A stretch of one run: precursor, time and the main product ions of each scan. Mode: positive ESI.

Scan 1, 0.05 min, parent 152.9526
78.998=70,84.960=207,88.953=155,92.950=98,97.008=290,111.023=999,125.002=82,125.039=52,134.942=337,152.952=963

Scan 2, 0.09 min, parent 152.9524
78.998=62,84.960=114,88.953=115,92.950=85,97.008=274,111.024=788,125.003=51,133.979=43,134.942=324,152.953=999

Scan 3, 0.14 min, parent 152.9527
78.998=42,84.960=179,88.953=130,92.950=39,97.008=202,111.023=635,125.002=49,125.039=49,134.942=340,152.952=999

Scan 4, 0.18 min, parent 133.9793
92.950=17,94.991=30,96.996=31,103.996=16,111.023=15,115.968=19,120.024=17,124.974=236,125.003=14,133.979=999

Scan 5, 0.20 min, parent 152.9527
84.960=125,88.953=139,97.008=141,106.964=54,111.023=485,125.039=51,133.979=50,134.942=365,139.018=75,152.952=999

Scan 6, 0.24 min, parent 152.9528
56.966=64,84.960=186,88.953=161,97.008=152,111.024=524,125.039=95,133.979=47,134.942=381,139.018=60,152.953=999

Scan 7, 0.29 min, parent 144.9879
61.012=81,62.019=999,70.959=55,72.938=49,79.022=646,108.017=94,114.986=345,116.909=88,123.992=685,134.920=490

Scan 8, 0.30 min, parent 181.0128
84.960=255,101.004=999,102.999=934,162.973=36

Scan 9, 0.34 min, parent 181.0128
84.960=103,101.004=987,102.999=999

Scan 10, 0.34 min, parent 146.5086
76.999=48,79.022=25,86.004=198,95.009=85,97.995=30,107.000=205,108.995=40,116.006=999,117.003=123,125.011=133

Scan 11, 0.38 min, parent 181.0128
84.960=269,101.004=999,102.971=29,102.999=966,120.000=26,162.974=21

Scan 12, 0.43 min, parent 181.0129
84.960=158,101.004=999,102.971=25,102.999=918,162.974=28

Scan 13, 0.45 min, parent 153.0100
61.012=143,79.022=536,101.014=407,107.000=178,109.011=519,110.019=133,116.006=888,118.016=227,123.008=999,141.016=287

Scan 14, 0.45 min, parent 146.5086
76.999=44,79.022=22,86.004=169,95.009=75,97.995=23,107.000=202,108.995=42,116.006=999,117.003=133,125.011=129

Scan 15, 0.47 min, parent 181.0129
84.960=300,101.004=989,102.971=38,102.999=999,120.001=23,120.999=27,162.974=34

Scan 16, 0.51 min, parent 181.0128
84.960=390,101.004=999,102.971=30,102.999=932,162.974=46

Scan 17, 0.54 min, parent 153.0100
79.022=307,86.004=109,101.014=247,107.000=185,109.011=328,116.006=999,118.016=126,123.008=574,125.011=135,141.016=186

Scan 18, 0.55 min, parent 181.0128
84.960=780,101.004=999,102.971=92,102.999=999,120.000=28,162.974=67

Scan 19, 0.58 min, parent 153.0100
79.022=299,86.004=115,101.014=240,107.000=201,109.011=299,116.005=999,118.016=107,123.008=549,125.011=127,141.016=166

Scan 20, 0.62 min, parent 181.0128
56.966=25,84.960=999,101.004=569,102.971=158,102.999=508,120.981=32,134.979=23,162.973=115

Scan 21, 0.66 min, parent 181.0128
56.966=26,84.960=999,101.004=237,102.971=129,102.999=202,120.981=29,162.974=100

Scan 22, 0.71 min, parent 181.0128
56.966=26,84.960=999,101.004=164,102.971=116,102.999=144,134.979=20,162.974=120,170.963=22

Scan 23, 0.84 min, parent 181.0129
56.966=31,84.960=999,101.004=77,102.971=102,102.999=65,134.979=20,162.974=117

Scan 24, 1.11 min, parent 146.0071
76.999=41,86.004=130,95.009=69,97.995=27,107.000=173,116.006=999,125.011=139

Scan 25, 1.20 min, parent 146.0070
76.999=43,86.004=170,95.009=97,97.995=21,107.000=184,108.995=25,116.006=999,125.011=145

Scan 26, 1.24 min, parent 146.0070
76.999=35,86.004=163,95.009=87,107.000=155,108.995=24,116.006=999,118.968=22,125.011=163

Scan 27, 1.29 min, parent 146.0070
56.966=20,76.999=45,79.022=24,86.004=156,95.009=67,107.000=183,108.995=20,116.006=999,125.011=159

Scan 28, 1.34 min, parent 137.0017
56.966=32,76.999=87,79.022=28,86.004=400,95.009=177,107.000=199,108.995=43,116.005=999,120.002=41,125.011=104

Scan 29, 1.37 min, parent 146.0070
76.999=28,79.022=20,86.004=151,95.009=61,107.000=147,108.995=23,116.006=999,125.011=142

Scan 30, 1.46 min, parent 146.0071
76.999=36,86.004=129,95.009=76,107.000=191,108.995=29,116.006=999,125.011=174

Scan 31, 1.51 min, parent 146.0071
76.999=51,79.022=22,86.004=131,95.010=72,107.000=171,116.006=999,125.011=127

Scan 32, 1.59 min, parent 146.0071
76.999=39,79.022=29,86.004=140,95.009=80,97.995=20,107.000=175,116.006=999,118.968=33,125.011=161

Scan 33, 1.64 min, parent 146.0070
76.999=55,86.004=150,95.009=79,97.995=22,107.000=162,116.006=999,118.968=26,120.002=24,125.011=151

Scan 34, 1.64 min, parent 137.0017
56.966=38,76.999=116,79.022=30,86.004=473,95.009=178,107.000=260,108.995=45,116.006=999,120.002=38,125.011=114

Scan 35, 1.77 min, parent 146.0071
56.966=24,76.999=43,79.022=25,84.960=26,86.004=171,95.009=88,107.000=184,116.006=999,118.968=42,125.011=124

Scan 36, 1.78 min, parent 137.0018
56.966=36,76.999=102,86.004=411,95.009=165,97.995=32,107.000=269,108.995=48,116.006=999,120.002=36,125.011=98

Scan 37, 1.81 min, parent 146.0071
56.966=21,76.999=37,84.960=39,86.004=149,95.009=68,97.995=20,107.000=209,116.006=999,118.968=57,125.011=133

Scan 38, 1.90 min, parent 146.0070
56.966=25,76.999=49,84.960=41,86.004=168,95.009=86,107.000=194,116.006=999,118.968=67,120.002=22,125.011=158

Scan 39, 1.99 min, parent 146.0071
56.966=31,76.999=43,84.960=76,86.004=167,95.009=79,107.000=204,116.006=999,118.968=93,119.976=32,125.011=142

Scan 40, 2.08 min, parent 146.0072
76.999=28,84.960=101,86.004=146,86.956=29,95.009=71,107.000=221,116.006=999,118.968=91,119.975=33,125.011=91

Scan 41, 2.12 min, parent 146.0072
56.966=45,76.999=43,84.960=137,86.004=145,95.010=72,107.000=228,116.006=999,118.968=123,119.975=47,125.011=141

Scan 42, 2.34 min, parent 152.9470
56.966=161,61.011=306,84.960=999,102.971=145,107.000=202,108.961=207,111.024=318,116.005=850,125.039=138,130.016=211

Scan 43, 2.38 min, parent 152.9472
56.966=217,61.011=247,84.960=999,102.971=157,107.000=221,108.961=236,111.024=327,116.005=643,125.039=186,130.017=190

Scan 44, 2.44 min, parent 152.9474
56.966=348,61.012=150,70.981=208,84.960=999,102.022=146,107.001=160,108.961=155,111.024=322,116.006=481,130.017=171

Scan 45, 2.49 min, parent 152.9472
56.966=285,61.011=257,84.960=999,102.022=173,102.971=126,107.001=225,108.961=234,111.024=179,116.005=265,130.017=250

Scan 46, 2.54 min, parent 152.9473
56.966=325,61.011=206,70.981=153,84.960=999,102.971=164,108.961=219,111.024=214,116.006=174,125.010=115,130.017=205

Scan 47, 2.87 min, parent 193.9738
58.066=339,99.139=21,107.049=71,135.044=999,156.975=28,158.990=273,170.957=42,170.989=50,174.985=277,189.000=708

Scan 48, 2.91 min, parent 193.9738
58.066=341,107.049=113,135.044=999,158.990=267,170.958=25,170.972=29,170.989=29,171.026=29,174.985=209,189.000=604

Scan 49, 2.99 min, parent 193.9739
58.066=276,104.102=20,107.049=52,135.044=999,140.979=30,158.990=260,170.957=46,170.990=24,174.985=211,189.001=531

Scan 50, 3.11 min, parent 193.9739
58.066=268,107.049=75,135.044=999,140.978=21,152.948=27,158.990=147,170.958=43,174.985=151,189.001=413

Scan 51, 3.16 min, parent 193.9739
58.066=243,107.050=72,135.044=999,140.979=28,156.974=26,158.990=217,170.958=56,170.990=39,174.985=185,189.001=507

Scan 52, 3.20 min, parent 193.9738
58.066=312,107.049=91,135.044=999,140.979=23,152.948=22,158.990=185,170.958=30,170.989=29,174.985=170,189.001=458

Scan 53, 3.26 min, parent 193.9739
58.066=295,70.963=22,107.049=76,135.044=999,158.990=208,170.958=77,170.989=25,174.985=132,189.001=370

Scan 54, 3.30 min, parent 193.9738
58.066=287,65.910=21,107.050=93,135.044=999,158.990=164,170.958=64,174.985=155,189.001=450

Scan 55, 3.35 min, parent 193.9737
58.066=277,107.049=70,135.044=999,140.979=24,158.990=162,170.958=40,170.990=24,174.985=129,189.000=382

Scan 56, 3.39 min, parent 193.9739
58.066=267,78.090=22,107.049=82,135.044=999,152.947=31,158.990=115,170.958=83,170.990=28,174.986=127,189.000=387

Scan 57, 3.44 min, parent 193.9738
58.066=288,78.882=21,107.050=74,135.044=999,140.978=30,152.947=27,158.990=181,170.958=42,174.985=119,189.001=309

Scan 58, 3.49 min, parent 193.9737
58.066=280,76.977=21,107.049=73,135.044=999,152.947=38,158.990=163,170.958=58,174.985=113,189.000=351

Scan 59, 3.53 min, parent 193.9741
58.066=294,107.050=107,135.044=999,140.980=24,158.990=171,168.104=20,170.957=48,170.989=38,174.985=136,189.001=349

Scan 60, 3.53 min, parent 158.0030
57.071=129,78.998=125,79.022=26,84.960=257,97.008=380,102.092=486,102.970=40,106.992=306,125.003=999,148.019=21

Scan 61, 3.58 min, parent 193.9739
58.066=273,107.049=90,135.044=999,152.947=23,158.990=121,170.957=35,174.985=76,189.000=249

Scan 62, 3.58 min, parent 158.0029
57.071=61,78.998=130,84.960=254,97.008=368,102.092=193,102.971=38,106.992=286,125.003=999,148.018=21

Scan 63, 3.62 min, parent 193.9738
58.066=292,107.049=75,135.044=999,152.947=24,158.990=105,170.958=55,174.985=90,189.000=229

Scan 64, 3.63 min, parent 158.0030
57.071=38,78.998=122,79.022=29,84.960=192,97.008=362,102.092=123,102.971=32,106.992=295,125.003=999,158.002=23

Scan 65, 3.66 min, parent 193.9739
58.066=222,59.074=22,107.049=73,135.044=999,152.947=20,158.990=86,170.958=48,174.985=99,189.000=229

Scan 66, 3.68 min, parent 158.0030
57.071=26,78.998=121,79.022=31,84.960=206,97.008=385,102.092=73,102.971=34,106.992=311,125.003=999,148.019=38

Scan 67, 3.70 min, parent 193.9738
58.066=264,105.033=27,107.050=77,135.044=999,140.980=37,158.990=105,170.958=30,174.985=97,189.001=270

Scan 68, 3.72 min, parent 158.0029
78.998=109,79.022=27,84.960=187,97.008=361,102.092=72,102.971=32,106.992=269,125.003=999

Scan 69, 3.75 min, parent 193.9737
58.066=270,83.944=22,107.049=93,135.044=999,158.991=112,164.802=24,170.957=51,174.985=84,189.000=198,191.057=21

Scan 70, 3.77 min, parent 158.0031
78.998=137,84.960=165,97.008=364,102.092=72,102.971=26,106.992=289,125.003=999,148.019=32

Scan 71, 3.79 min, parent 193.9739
58.066=237,91.963=28,107.049=81,135.044=999,152.947=33,158.990=60,170.957=25,174.985=61,189.001=150

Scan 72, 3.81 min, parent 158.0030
57.071=22,78.998=114,79.022=20,84.960=188,97.008=350,102.092=62,102.971=34,106.992=260,125.003=999

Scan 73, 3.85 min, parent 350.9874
52.064=40,90.977=999,129.151=45,220.935=93,250.939=70,282.906=254,300.915=172,350.987=739

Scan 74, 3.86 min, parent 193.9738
58.066=271,107.049=70,135.044=999,158.990=60,170.958=34,174.985=58,189.000=176

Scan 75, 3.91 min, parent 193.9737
58.066=246,107.049=85,135.044=999,158.990=72,170.957=21,174.985=55,189.001=176

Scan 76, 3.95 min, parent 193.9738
58.066=296,64.017=23,107.050=90,135.044=999,148.813=24,152.947=41,158.990=69,170.957=50,174.985=54,189.001=144

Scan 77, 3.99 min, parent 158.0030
78.998=108,79.022=21,84.960=157,97.008=368,102.092=47,106.992=309,125.003=999

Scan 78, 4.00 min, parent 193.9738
58.066=276,107.050=104,135.044=999,152.947=25,158.990=72,170.957=48,174.985=67,189.001=139

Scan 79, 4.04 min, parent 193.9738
58.066=259,107.049=66,129.944=22,135.044=999,158.990=51,174.985=25,189.001=114

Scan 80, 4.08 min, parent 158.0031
78.998=121,84.960=160,97.008=367,102.092=71,102.971=25,106.992=290,125.003=999,148.019=32

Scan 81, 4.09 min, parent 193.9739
58.066=278,84.867=27,107.049=71,107.959=20,135.044=999,152.947=28,158.990=46,170.957=34,174.986=33,189.001=117

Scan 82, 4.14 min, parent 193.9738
58.066=291,107.049=55,135.044=999,158.990=52,170.958=36,174.985=47,189.000=93

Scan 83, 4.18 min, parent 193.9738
58.066=253,64.017=20,107.050=66,135.044=999,152.947=29,158.990=36,170.958=37,174.984=61,189.000=80

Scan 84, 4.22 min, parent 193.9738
58.066=271,58.069=40,107.050=82,135.044=999,158.990=31,170.958=48,174.986=47,189.000=99

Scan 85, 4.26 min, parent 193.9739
58.066=298,79.971=22,107.050=101,135.044=999,141.110=20,158.046=25,170.958=61,174.985=32,189.001=101

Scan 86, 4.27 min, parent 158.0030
78.998=114,84.960=104,97.008=348,102.092=36,106.992=290,125.003=999,148.018=24

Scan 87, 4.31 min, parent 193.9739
58.066=325,91.964=30,107.049=74,135.044=999,158.931=23,158.990=50,170.959=38,174.985=32,189.000=51

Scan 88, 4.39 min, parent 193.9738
58.066=250,107.049=66,135.044=999,149.059=22,152.947=26,170.958=39,174.985=26,189.000=70

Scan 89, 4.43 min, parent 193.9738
58.066=269,107.049=90,135.044=999,152.948=30,158.990=41,170.958=51,189.000=73

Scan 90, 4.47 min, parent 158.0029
78.998=121,84.960=67,97.008=338,102.092=54,106.992=294,125.003=999

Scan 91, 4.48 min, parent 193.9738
58.066=312,59.074=23,107.050=81,135.044=999,158.990=38,170.958=42,174.985=27,189.001=66

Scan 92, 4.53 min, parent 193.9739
58.066=222,59.074=27,91.964=26,107.049=70,135.044=999,152.947=24,158.990=31,170.958=35,189.001=31

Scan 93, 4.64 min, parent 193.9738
58.066=286,107.049=57,135.044=999,158.990=23,170.958=43,174.983=23,189.000=33

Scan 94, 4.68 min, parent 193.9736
58.066=290,107.049=73,135.044=999,149.060=21,152.947=24,170.958=49,174.984=21,189.001=38

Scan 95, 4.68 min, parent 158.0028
78.998=103,84.960=87,97.008=380,102.092=76,106.992=321,125.003=999,148.018=20

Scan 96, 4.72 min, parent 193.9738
58.066=271,107.049=90,135.044=999,170.958=46,189.001=45

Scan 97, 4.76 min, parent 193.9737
58.066=273,107.050=99,126.015=27,135.044=999,170.958=26,188.968=26,189.000=42

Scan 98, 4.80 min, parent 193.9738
58.066=250,107.049=69,115.979=25,135.044=999,158.989=34,170.958=75,189.000=30

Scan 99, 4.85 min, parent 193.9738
58.066=225,107.049=99,135.044=999,145.102=23,170.957=42,189.001=36

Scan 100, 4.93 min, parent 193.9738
58.066=270,107.049=101,135.044=999,152.947=26,170.958=60,189.000=40

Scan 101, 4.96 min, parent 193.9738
58.066=239,107.049=83,135.044=999,170.957=69,189.001=23

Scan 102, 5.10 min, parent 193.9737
58.066=274,107.049=92,135.044=999,167.962=25,170.957=27,171.855=21,174.984=24

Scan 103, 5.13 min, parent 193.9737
58.066=292,107.050=88,135.044=999,170.957=53

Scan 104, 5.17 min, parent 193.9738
58.066=251,107.049=71,135.044=999,152.947=29

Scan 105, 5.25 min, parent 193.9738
58.066=214,59.085=23,107.049=97,135.044=999,152.947=34,170.958=46,184.080=25

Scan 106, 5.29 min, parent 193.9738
58.066=299,70.025=21,107.049=67,113.869=22,135.044=999,138.053=30,151.176=24,170.958=33

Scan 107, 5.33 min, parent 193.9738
58.066=275,107.050=63,135.044=999,170.958=50,189.000=21

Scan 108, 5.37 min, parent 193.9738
58.066=279,71.025=27,107.049=96,135.044=999,170.958=57

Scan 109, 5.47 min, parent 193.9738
58.066=308,62.900=23,78.997=26,82.919=24,107.050=64,135.044=999,142.033=25,163.076=29,170.958=50

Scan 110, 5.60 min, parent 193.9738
58.066=285,80.886=29,102.062=26,107.049=64,135.044=999,137.939=31,170.958=34,183.804=29

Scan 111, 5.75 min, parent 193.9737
58.066=213,81.954=26,93.948=29,107.049=93,132.000=32,135.044=999

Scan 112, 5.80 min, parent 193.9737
54.955=24,58.066=264,86.020=25,97.909=26,107.050=56,135.044=999

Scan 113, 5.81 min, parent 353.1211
57.071=346,59.991=217,88.022=347,114.917=60,116.053=999,148.025=107,172.116=837,204.088=246,331.663=66,349.140=68

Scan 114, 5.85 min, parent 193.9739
58.066=268,60.964=25,107.049=71,135.044=999,153.110=34,170.957=57

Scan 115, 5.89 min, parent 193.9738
58.066=298,107.050=91,135.044=999,170.957=42

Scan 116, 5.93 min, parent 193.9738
58.066=262,107.050=91,110.859=36,135.044=999,168.188=33,170.957=33

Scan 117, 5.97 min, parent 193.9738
58.066=267,107.049=102,119.915=31,135.044=999,140.975=34,170.957=38

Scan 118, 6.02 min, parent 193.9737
58.066=254,107.049=70,135.044=999,170.957=30

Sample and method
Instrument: LTQ Orbitrap
Run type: blank
Method: LTQ Orbitrap, LC-MS/MS
Data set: MSMS-Chooser-[PF076-STDS-01]
